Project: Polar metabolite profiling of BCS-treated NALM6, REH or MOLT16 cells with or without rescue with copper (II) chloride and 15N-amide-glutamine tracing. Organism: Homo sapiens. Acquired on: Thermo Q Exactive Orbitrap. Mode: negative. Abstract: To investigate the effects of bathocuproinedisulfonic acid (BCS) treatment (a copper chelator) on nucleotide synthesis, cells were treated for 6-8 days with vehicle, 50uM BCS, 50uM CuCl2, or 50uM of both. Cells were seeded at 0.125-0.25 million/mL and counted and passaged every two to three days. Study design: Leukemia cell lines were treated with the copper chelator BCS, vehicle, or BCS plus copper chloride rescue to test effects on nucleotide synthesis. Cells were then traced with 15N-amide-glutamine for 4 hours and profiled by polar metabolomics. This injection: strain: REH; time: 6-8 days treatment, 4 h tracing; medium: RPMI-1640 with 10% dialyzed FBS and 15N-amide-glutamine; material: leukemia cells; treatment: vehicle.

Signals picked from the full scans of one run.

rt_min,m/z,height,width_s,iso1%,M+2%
7.59,367.007,2.3e5,7,-,-
7.59,319.988,1.8e5,7,-,-
7.59,469.084,1.6e5,7,-,-
7.60,190.095,1.9e6,9,-,-
7.60,180.068,1.4e6,9,11,-
7.60,212.076,4.6e5,12,-,-
7.60,297.047,2.7e5,6,-,-
7.60,113.026,2.4e5,19,-,-
7.60,355.053,2.3e5,6,-,-
7.60,143.109,1.5e5,16,-,-
7.60,217.036,1.5e5,12,-,-
7.62,152.990,2.5e6,6,6,4
7.62,181.993,2.4e6,6,7,-
7.62,182.011,2.4e6,10,8,-
7.62,110.993,1.8e6,6,-,-
7.62,274.001,1.8e6,3,8,-
7.62,276.988,1.8e6,3,7,10
7.62,124.000,1.7e6,6,-,-
7.62,213.983,1.6e6,9,-,-
7.62,122.993,1.4e6,6,-,-
7.62,790.938,1.4e6,6,35,-
7.62,275.980,1.4e6,4,-,-
7.62,273.977,1.3e6,4,15,-
7.62,175.026,1.3e6,6,-,-
7.62,303.975,1.2e6,4,14,-
7.62,135.032,1.1e6,7,-,-
7.62,245.972,1.1e6,3,-,-
7.62,269.039,1.0e6,3,-,-
7.62,260.993,1.0e6,3,11,10
7.62,335.017,9.9e5,7,-,-
7.62,277.944,7.6e5,3,-,-
7.62,232.974,7.3e5,4,-,-
7.62,261.981,7.1e5,3,-,-
7.62,199.984,6.6e5,7,-,-
7.62,213.993,6.5e5,6,-,-
7.62,121.001,6.5e5,6,-,-
7.62,200.019,6.4e5,6,-,-
7.62,205.988,6.2e5,6,-,-
7.62,189.023,5.8e5,10,-,-
7.62,233.982,5.5e5,4,-,-
